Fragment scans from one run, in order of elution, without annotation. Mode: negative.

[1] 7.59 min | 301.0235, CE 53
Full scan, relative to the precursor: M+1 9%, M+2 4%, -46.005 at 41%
79.9578 = 999
94.9819 = 213
106.9823 = 72
124.9928 = 365

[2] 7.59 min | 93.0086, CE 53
50.1622 = 248
63.4651 = 295
65.0145 = 746
93.0104 = 999

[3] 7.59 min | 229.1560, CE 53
68.9958 = 999
112.9869 = 319
182.9897 = 81

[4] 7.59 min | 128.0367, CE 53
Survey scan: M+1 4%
84.9137 = 142
91.9903 = 233
101.0667 = 145
128.0365 = 999

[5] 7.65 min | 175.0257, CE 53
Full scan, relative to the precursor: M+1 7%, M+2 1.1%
87.0098 = 999
88.0133 = 991
116.0085 = 473

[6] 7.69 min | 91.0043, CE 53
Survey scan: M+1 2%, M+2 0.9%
52.5818 = 780
52.8479 = 828
77.9732 = 842
79.1567 = 994
89.0883 = 999

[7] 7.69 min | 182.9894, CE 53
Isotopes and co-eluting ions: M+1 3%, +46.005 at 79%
68.9958 = 999
112.9871 = 243

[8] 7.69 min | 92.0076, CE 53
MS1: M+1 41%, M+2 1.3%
57.4148 = 812
74.6220 = 970
79.3995 = 999

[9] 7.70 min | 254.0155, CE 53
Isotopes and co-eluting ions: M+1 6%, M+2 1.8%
61.9883 = 999
62.9855 = 49
146.9222 = 30

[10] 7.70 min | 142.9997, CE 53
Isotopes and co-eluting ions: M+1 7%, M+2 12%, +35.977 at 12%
54.2574 = 976
77.8695 = 910
99.1474 = 903
131.1110 = 999

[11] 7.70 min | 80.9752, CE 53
80.9173 = 999

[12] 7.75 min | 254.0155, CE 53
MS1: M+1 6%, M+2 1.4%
61.9884 = 999

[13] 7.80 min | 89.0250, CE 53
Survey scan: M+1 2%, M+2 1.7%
52.0380 = 12
71.0140 = 31
87.0098 = 14
89.0252 = 999

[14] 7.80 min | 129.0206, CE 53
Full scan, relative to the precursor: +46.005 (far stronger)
84.9437 = 999
91.0395 = 307
91.9902 = 845
121.0688 = 272

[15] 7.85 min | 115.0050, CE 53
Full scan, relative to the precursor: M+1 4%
59.0139 = 118
65.0351 = 63
71.0140 = 95
87.0095 = 999
115.0049 = 75

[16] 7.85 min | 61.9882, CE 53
61.9884 = 999

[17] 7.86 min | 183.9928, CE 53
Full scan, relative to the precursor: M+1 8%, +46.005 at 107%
64.9553 = 58
68.9959 = 999
69.9993 = 428
91.9919 = 116
112.9875 = 87
113.9906 = 116
154.1545 = 75

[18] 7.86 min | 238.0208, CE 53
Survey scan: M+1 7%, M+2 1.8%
53.8935 = 175
61.9886 = 813
87.0099 = 579
88.0132 = 504
91.9895 = 999
176.0297 = 429

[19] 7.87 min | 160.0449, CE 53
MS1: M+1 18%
50.2236 = 723
61.9880 = 806
68.5652 = 807
78.0517 = 681
78.4984 = 756
79.3362 = 796
81.8121 = 671
83.8092 = 867
85.5600 = 859
91.9893 = 947
127.5842 = 901
139.3008 = 999

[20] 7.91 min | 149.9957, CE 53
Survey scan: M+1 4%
80.9657 = 555
106.0061 = 561
122.0010 = 321
149.9958 = 999

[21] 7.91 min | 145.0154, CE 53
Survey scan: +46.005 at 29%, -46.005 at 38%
53.0181 = 496
55.4255 = 499
56.1409 = 531
58.7448 = 511
59.2240 = 544
65.1994 = 568
74.4713 = 621
85.6178 = 675
91.9925 = 999
115.7258 = 674
141.1355 = 640

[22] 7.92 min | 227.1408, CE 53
55.0299 = 258
71.0141 = 999
77.9782 = 322
91.9906 = 679
99.0100 = 355
112.9894 = 716
227.1411 = 667

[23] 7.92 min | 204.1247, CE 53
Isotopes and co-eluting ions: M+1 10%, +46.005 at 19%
68.9398 = 152
79.9805 = 141
91.9893 = 227
91.9940 = 153
116.0519 = 715
131.0391 = 385
159.0338 = 207
160.0415 = 999

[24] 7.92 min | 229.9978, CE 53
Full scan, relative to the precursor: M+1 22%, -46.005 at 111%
68.9958 = 999
69.9991 = 337
78.9357 = 66
79.0321 = 59
91.9952 = 74
97.1342 = 76
112.9871 = 149
113.9905 = 99
183.9935 = 80

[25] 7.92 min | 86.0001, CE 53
61.1239 = 113
65.3803 = 118
78.9743 = 121
79.3429 = 135
79.5344 = 119
86.0002 = 999

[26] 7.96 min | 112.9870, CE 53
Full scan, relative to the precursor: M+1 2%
68.9959 = 999
112.9871 = 31

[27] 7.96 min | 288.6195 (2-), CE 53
79.9578 = 792
80.9658 = 56
95.9532 = 44
96.9612 = 999
106.9822 = 53
288.6205 = 110
480.2803 = 170

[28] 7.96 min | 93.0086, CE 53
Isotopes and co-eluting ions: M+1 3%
64.0066 = 386
65.0146 = 750
93.0102 = 999

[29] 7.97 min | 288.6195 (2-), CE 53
68.9959 = 56
79.9578 = 741
80.9657 = 72
87.0095 = 72
91.9908 = 78
95.9532 = 35
96.9611 = 999
106.9819 = 57
288.6199 = 92
480.2807 = 140
481.2825 = 89

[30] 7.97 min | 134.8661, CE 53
65.0145 = 120
65.8866 = 53
66.0098 = 89
89.0253 = 127
91.9896 = 184
92.0262 = 260
117.0092 = 55
134.8669 = 999

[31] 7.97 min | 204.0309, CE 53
52.0748 = 147
83.9035 = 192
85.9931 = 186
91.9911 = 331
116.0520 = 776
131.0391 = 432
136.0750 = 185
159.0344 = 412
160.0423 = 999

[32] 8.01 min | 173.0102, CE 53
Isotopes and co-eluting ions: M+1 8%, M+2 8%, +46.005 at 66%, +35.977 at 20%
71.0141 = 539
83.8676 = 480
108.0732 = 552
142.9998 = 999

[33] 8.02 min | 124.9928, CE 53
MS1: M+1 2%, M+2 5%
80.9656 = 999

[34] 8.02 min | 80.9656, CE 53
63.9622 = 18
68.9399 = 7
80.9656 = 999

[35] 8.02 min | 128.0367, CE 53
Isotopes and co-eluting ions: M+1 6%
51.9697 = 84
60.0732 = 97
81.9320 = 125
82.9615 = 163
91.9912 = 365
128.0367 = 999

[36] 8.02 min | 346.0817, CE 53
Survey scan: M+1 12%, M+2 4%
80.9657 = 999
91.9911 = 43
124.9927 = 35

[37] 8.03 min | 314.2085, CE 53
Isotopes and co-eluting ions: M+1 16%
51.9726 = 422
91.9909 = 999
107.0783 = 598
130.0884 = 695
180.1867 = 600
314.2112 = 979

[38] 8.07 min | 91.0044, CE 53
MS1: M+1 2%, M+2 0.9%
54.8596 = 934
68.4090 = 999

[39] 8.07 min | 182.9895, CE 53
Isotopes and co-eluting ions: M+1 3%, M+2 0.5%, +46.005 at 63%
68.9959 = 999
112.9871 = 241

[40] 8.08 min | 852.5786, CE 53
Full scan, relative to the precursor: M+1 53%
78.9595 = 999
91.9910 = 660
281.2495 = 140
290.1344 = 94
356.0789 = 99
792.5613 = 255
852.5829 = 442

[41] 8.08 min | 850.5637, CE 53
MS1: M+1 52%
78.9595 = 999
141.9821 = 150
279.2361 = 157
285.1052 = 148
299.2462 = 148
531.9180 = 167
674.8624 = 207
790.5388 = 222
850.5676 = 462

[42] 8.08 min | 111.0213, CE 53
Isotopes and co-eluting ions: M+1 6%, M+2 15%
65.4175 = 557
80.7216 = 544
104.0005 = 675
111.0213 = 999

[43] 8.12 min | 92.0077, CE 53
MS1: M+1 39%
53.7534 = 632
56.1089 = 834
58.9552 = 852
59.8308 = 806
64.2458 = 891
66.6320 = 723
67.3390 = 699
70.5989 = 999

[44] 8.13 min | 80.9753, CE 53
58.9675 = 380
63.9625 = 999

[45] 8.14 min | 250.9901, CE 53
52.9809 = 86
61.9393 = 94
80.9657 = 999
91.9902 = 149
151.0935 = 120
176.0185 = 117
199.7624 = 119
244.0328 = 146

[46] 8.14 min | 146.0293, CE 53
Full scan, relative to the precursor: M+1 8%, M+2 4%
51.3279 = 794
60.7363 = 769
103.0168 = 999
131.0274 = 981

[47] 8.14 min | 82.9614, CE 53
54.0784 = 135
76.0386 = 140
80.9971 = 161
81.0020 = 167
82.9616 = 999

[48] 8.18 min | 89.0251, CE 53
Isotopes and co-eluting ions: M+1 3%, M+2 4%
51.4221 = 18
51.8184 = 18
62.5152 = 19
63.3456 = 18
69.1243 = 25
71.0140 = 29
89.0251 = 999

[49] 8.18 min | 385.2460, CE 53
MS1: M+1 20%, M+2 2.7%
67.0935 = 219
68.0179 = 260
87.0571 = 379
91.9890 = 356
91.9945 = 290
116.0734 = 815
161.7971 = 258
171.1514 = 330
194.8335 = 262
245.2991 = 247
332.0807 = 262
336.9825 = 306
385.2490 = 999

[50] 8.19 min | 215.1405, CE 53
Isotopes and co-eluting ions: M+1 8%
69.9241 = 531
91.9890 = 554
170.1019 = 440
215.1417 = 999

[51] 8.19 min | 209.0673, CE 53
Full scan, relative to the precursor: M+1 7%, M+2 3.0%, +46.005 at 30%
59.0137 = 262
91.9908 = 999
98.9417 = 303
158.0957 = 339

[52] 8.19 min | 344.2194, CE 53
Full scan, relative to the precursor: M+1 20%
67.0430 = 416
91.9891 = 999
136.9004 = 431
160.8923 = 392
164.8832 = 425
301.8889 = 493

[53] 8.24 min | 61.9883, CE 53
61.9884 = 999

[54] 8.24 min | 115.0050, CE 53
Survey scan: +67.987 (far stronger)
54.8974 = 118
60.0909 = 134
63.0523 = 116
91.9924 = 999

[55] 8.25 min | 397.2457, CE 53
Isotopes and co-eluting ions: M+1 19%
76.9917 = 167
91.9912 = 356
107.9071 = 198
183.1519 = 407
269.9578 = 166
277.0369 = 171
289.9551 = 193
290.2190 = 185
397.2482 = 999

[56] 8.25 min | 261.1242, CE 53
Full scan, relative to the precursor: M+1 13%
61.8002 = 368
77.1007 = 361
81.3430 = 400
91.9881 = 373
91.9930 = 999
97.7774 = 419
124.5089 = 384
156.7316 = 423
250.3816 = 473

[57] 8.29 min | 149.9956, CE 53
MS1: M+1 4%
51.9292 = 636
52.8491 = 847
57.8566 = 817
64.9488 = 834
67.5806 = 896
68.3120 = 848
68.8675 = 827
149.9966 = 999

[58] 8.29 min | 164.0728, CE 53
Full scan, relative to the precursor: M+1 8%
72.0093 = 480
91.9921 = 204
147.0466 = 999
164.0730 = 663

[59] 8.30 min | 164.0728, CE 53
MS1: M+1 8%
54.0165 = 248
72.0092 = 537
91.9925 = 999
125.0979 = 340
132.1619 = 390
148.0496 = 811

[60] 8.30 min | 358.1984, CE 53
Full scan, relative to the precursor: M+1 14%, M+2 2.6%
69.0915 = 155
88.0409 = 213
91.9917 = 999
144.0907 = 175
168.1567 = 167
273.7177 = 213

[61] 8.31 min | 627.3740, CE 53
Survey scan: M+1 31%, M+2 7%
52.5652 = 674
91.9888 = 905
91.9942 = 909
135.9433 = 999
387.5856 = 962

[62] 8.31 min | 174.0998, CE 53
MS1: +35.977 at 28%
68.9436 = 562
86.0615 = 545
91.9887 = 788
174.0995 = 999

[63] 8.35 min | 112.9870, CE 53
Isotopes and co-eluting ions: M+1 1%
54.8913 = 31
60.5788 = 31
65.3712 = 33
68.9959 = 999
104.8081 = 31

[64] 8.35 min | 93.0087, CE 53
52.5423 = 796
60.3270 = 967
62.7275 = 953
68.3814 = 969
72.6584 = 823
74.2045 = 999
86.0894 = 848
86.7104 = 929

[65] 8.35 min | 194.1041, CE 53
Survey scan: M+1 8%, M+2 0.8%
51.9666 = 454
91.9882 = 561
91.9932 = 999
124.8605 = 412

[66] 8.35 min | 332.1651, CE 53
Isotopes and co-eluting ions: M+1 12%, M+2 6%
58.9775 = 322
91.9885 = 738
91.9935 = 999
100.9991 = 434
142.9905 = 459
332.1652 = 893

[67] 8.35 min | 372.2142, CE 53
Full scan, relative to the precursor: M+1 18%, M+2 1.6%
91.9893 = 559
91.9943 = 294
130.0882 = 357
174.1284 = 252
358.9050 = 341
372.2152 = 999

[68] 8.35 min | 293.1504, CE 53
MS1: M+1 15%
91.9891 = 335
107.0515 = 300
114.1304 = 287
130.0887 = 605
293.1502 = 999

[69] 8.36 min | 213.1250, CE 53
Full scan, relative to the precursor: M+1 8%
91.9895 = 999
91.9947 = 404
106.9404 = 432
149.0710 = 346
213.1255 = 786

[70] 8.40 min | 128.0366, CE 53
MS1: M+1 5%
65.0185 = 111
91.9896 = 188
107.8715 = 149
128.0368 = 999

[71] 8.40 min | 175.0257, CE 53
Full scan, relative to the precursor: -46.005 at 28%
87.0095 = 999
91.9900 = 226
99.1373 = 197
115.0050 = 290
131.8429 = 217

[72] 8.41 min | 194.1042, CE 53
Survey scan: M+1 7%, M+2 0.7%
50.0561 = 443
59.0106 = 458
59.0135 = 514
71.0142 = 565
71.8902 = 515
86.0196 = 579
91.9890 = 993
91.9939 = 999
127.1449 = 626
190.1864 = 635

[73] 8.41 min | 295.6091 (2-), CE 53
58.9106 = 34
71.4978 = 38
78.7696 = 31
79.9578 = 652
80.9659 = 62
91.9908 = 85
96.6833 = 34
96.6896 = 34
96.9612 = 999
106.9822 = 50
220.1754 = 36
295.6102 = 80
494.2570 = 165

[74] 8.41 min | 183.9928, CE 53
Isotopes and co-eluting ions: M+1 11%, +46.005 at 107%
56.0286 = 83
61.0686 = 94
68.9957 = 999
69.9992 = 601
91.9902 = 246
113.9908 = 218
124.0250 = 125
177.8243 = 105

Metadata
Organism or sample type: Mus musculus
Mass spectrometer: Thermo Q Exactive Orbitrap
Treatment: intracerebroventricular leptin
Material: duodenum intestinal content
Dose: 3 µg per mouse
Time: 4 h after injection
Sample: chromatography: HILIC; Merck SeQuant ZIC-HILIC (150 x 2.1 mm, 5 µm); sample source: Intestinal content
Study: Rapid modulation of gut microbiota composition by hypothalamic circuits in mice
